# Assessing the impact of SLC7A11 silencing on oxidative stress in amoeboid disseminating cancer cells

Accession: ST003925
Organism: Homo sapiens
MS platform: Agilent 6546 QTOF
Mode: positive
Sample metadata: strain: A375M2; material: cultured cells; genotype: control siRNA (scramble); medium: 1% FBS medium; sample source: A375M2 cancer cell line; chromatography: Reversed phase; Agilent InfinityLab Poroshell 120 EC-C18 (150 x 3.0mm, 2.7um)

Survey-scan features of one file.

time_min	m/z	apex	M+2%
1.30	1330.630	3.1e3	-
1.30	531.408	2.7e3	-
1.30	942.740	2.7e3	-
1.30	1176.653	2.5e3	-
1.32	978.694	6.7e3	-
1.32	121.058	4.3e3	-
1.32	1176.641	4.0e3	-
1.32	1160.679	3.9e3	-
1.32	1292.655	3.6e3	-
1.32	1182.651	3.1e3	-
1.32	616.830	2.7e3	-
1.34	946.774	4.9e3	-
1.34	1138.705	4.5e3	-
1.34	162.919	3.4e3	-
1.34	1308.650	3.0e3	-
1.34	215.922	3.0e3	-
1.34	1292.694	2.9e3	-
1.34	990.724	2.8e3	-
1.34	926.778	2.6e3	-
1.34	278.915	2.6e3	-
1.35	808.748	6.3e3	-
1.35	968.751	4.7e3	-
1.35	619.761	3.7e3	-
1.35	968.737	3.0e3	-
1.35	612.789	2.8e3	-
1.35	970.726	2.8e3	-
1.35	258.916	2.7e3	-
1.35	1346.582	2.5e3	-
1.37	123.055	4.8e3	-
1.37	590.818	4.2e3	-
1.37	443.791	3.9e3	-
1.39	236.908	4.4e3	-
1.39	398.888	3.6e3	-
1.39	795.719	2.8e3	-
1.40	1122.726	4.5e3	-
1.40	122.913	4.3e3	-
1.42	413.849	4.1e3	-
1.42	1154.648	3.9e3	-
1.42	750.803	2.9e3	-
1.42	1162.663	2.8e3	-
1.42	1170.628	2.8e3	-
1.42	568.848	2.6e3	-
1.44	409.853	4.4e3	-
1.44	792.784	3.9e3	-
1.44	940.778	3.8e3	-
1.44	616.812	3.8e3	-
1.44	808.769	3.5e3	-
1.44	1022.651	3.1e3	-
1.44	545.944	3.1e3	-
1.44	596.799	3.1e3	-
1.44	1336.619	2.6e3	-
1.45	406.855	3.2e3	-
1.45	792.794	2.7e3	-
1.47	638.803	2.9e3	-
1.47	1358.608	2.9e3	-
1.47	508.824	2.5e3	-
1.49	402.859	3.6e3	-
1.49	396.912	3.0e3	-
1.49	1292.682	3.0e3	-
1.49	814.765	2.9e3	-
1.50	574.845	4.6e3	-
1.50	1000.679	4.5e3	-
1.50	1006.692	4.3e3	-
1.50	1138.702	4.0e3	-
1.50	313.883	3.4e3	-
1.50	413.865	3.2e3	-
1.50	604.810	2.8e3	-
1.50	926.764	2.6e3	-
1.50	830.744	2.5e3	-
1.52	581.811	4.8e3	-
1.52	818.708	3.7e3	-
1.52	766.777	3.6e3	-
1.52	338.882	3.4e3	-
1.52	902.807	2.9e3	-
1.52	218.949	2.8e3	-
1.52	372.885	2.6e3	-
1.52	589.829	2.5e3	-
1.52	529.981	2.5e3	-
1.54	391.884	5.6e3	-
1.54	489.846	3.9e3	-
1.54	1176.639	3.8e3	-
1.54	376.841	3.3e3	-
1.54	772.795	2.8e3	-
1.54	1122.732	2.6e3	-
1.56	603.793	4.3e3	-
1.56	994.660	3.2e3	-
1.56	962.750	3.0e3	-
1.56	1160.680	3.0e3	-
1.56	416.846	2.8e3	-
1.57	924.794	3.8e3	-
1.57	108.044	3.6e3	-
1.57	792.777	3.4e3	-
1.57	728.812	2.6e3	-
1.59	824.713	4.9e3	-
1.59	818.698	4.7e3	-
1.59	726.845	3.7e3	-
1.59	1022.662	3.3e3	-
1.59	304.881	3.0e3	-
1.59	198.911	2.7e3	-
1.59	402.856	2.6e3	-
1.61	804.708	3.3e3	-
1.61	501.827	2.5e3	-
1.62	1000.690	3.7e3	-
1.62	197.910	3.5e3	-
1.62	450.821	3.2e3	-
1.62	306.889	3.1e3	-
1.62	316.854	3.0e3	-
1.62	225.901	2.8e3	-
1.62	1016.641	2.7e3	-
1.62	449.804	2.6e3	-
1.64	626.782	5.5e3	-
1.64	770.808	4.8e3	-
1.64	236.909	4.2e3	-
1.64	642.734	3.5e3	-
1.66	846.690	4.1e3	-
1.66	220.944	4.0e3	-
1.66	964.708	3.9e3	-
1.66	984.695	3.3e3	-
1.66	416.840	2.6e3	-
1.66	398.891	2.5e3	-
1.67	228.923	5.3e3	-
1.67	616.820	4.8e3	-
1.67	429.829	2.8e3	-
1.67	1028.680	2.7e3	-
1.67	490.845	2.7e3	-
1.67	198.903	2.7e3	-
1.67	221.956	2.6e3	-
1.67	902.796	2.6e3	-
1.67	750.787	2.6e3	-
1.69	275.886	2.6e3	-
1.69	1006.705	2.5e3	-
1.71	818.700	5.3e3	-
1.71	1116.717	3.2e3	-
1.71	788.733	3.1e3	-
1.71	590.821	2.9e3	-
1.71	770.782	2.9e3	-
1.71	421.833	2.8e3	-
1.71	1050.657	2.5e3	-
1.71	1192.605	2.5e3	-
1.72	574.833	5.2e3	-
1.72	414.866	3.3e3	-
1.74	574.847	3.5e3	-
1.74	994.660	3.2e3	-
1.74	830.717	3.1e3	-
1.74	618.798	2.5e3	-
1.76	978.703	4.2e3	-
1.76	846.711	3.1e3	-
1.76	1000.692	2.6e3	-
1.79	456.838	2.7e3	-
1.79	182.918	2.5e3	-
1.81	440.860	6.2e3	-
1.81	550.880	5.9e3	-
1.81	984.717	3.9e3	-
1.81	852.712	3.1e3	-
1.81	788.756	2.9e3	-
1.82	398.884	5.2e3	-
1.82	419.087	3.6e3	-
1.82	332.855	3.6e3	-
1.82	664.716	3.3e3	-
1.82	808.768	2.8e3	-
1.82	862.672	2.7e3	-
1.82	792.786	2.6e3	-
1.84	200.900	5.5e3	-
1.84	940.753	5.0e3	-
1.84	1176.643	3.0e3	-
1.84	1016.651	2.9e3	-
1.84	766.782	2.7e3	-
1.84	606.793	2.6e3	-
1.86	516.807	4.4e3	-
1.86	224.905	4.3e3	-
1.86	320.851	3.3e3	-
1.86	1006.698	2.7e3	-
1.86	152.904	2.5e3	-
1.87	430.832	3.1e3	-
1.87	311.311	2.8e3	-
1.89	962.739	4.6e3	-
1.91	236.909	5.6e3	-
1.91	572.867	4.3e3	-
1.91	792.779	3.2e3	-
1.91	923.030	3.0e3	-
1.92	830.718	3.5e3	-
1.92	786.750	3.4e3	-
1.92	434.860	3.3e3	-
1.92	414.860	2.9e3	-
1.92	589.815	2.5e3	-
1.94	198.912	3.4e3	-
1.94	1138.700	2.6e3	-
1.96	413.848	4.9e3	-
1.96	830.729	4.8e3	-
1.96	648.766	3.3e3	-
1.96	772.776	2.8e3	-
1.96	596.806	2.7e3	-
1.97	152.907	3.4e3	-
1.97	840.674	2.9e3	-
1.97	241.964	2.8e3	-
1.99	664.721	3.3e3	-
1.99	616.828	3.1e3	-
1.99	846.679	2.9e3	-
1.99	243.898	2.6e3	-
2.01	413.853	3.8e3	-
